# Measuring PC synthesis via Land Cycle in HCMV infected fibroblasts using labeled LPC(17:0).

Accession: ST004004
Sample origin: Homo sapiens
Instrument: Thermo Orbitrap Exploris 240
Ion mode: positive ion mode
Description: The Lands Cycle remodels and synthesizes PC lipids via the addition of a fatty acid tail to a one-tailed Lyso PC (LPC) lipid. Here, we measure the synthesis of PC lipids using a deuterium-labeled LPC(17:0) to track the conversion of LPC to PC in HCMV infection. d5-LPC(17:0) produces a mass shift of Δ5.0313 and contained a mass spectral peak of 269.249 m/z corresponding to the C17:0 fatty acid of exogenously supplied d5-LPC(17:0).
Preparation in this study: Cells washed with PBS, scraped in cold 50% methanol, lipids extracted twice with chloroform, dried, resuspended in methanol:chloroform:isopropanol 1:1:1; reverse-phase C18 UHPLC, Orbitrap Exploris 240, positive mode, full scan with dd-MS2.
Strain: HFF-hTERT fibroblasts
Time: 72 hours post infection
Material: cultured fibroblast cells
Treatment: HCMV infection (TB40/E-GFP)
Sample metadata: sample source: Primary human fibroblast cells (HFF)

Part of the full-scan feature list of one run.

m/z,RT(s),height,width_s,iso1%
858.7545,695,6.8e5,13,79
863.7104,695,1.9e5,13,-
856.7412,696,2.3e5,11,52
818.7258,696,1.2e5,4,56
1498.4099,696,1.1e5,4,121
569.3667,696,8.6e4,72,-
813.7698,696,4.0e5,6,56
851.7100,697,9.5e5,9,66
851.7859,697,8.3e5,11,65
813.6945,697,4.9e5,6,64
897.8632,697,3.7e5,5,59
936.8830,697,3.7e5,11,35
888.8013,697,2.9e5,10,-
879.8206,697,2.4e5,8,-
850.7871,697,1.9e5,6,-
867.6839,697,1.4e5,9,58
1004.8643,697,1.1e5,7,-
631.5423,698,9.9e4,6,-
920.7703,699,1.6e5,10,68
1005.8677,699,9.3e4,8,-
722.6810,700,1.7e5,5,61
644.5462,700,1.6e5,4,19
664.6026,700,4.9e5,5,48
669.5581,700,3.9e5,5,57
748.6965,700,3.8e5,6,66
643.5425,700,2.1e5,5,-
701.6203,700,1.0e5,4,58
780.7592,700,1.0e5,4,75
409.3828,701,9.9e4,4,-
942.8480,701,6.8e5,20,72
876.8025,702,4.0e5,9,-
844.7412,702,3.2e5,8,-
923.8795,703,1.0e6,7,62
914.8173,703,3.0e5,10,-
855.6837,703,1.8e5,6,53
838.7845,703,1.7e5,7,-
908.7699,703,1.5e5,6,-
993.8679,703,9.3e4,7,-
801.6943,704,3.3e5,5,55
845.7448,704,2.5e5,6,-
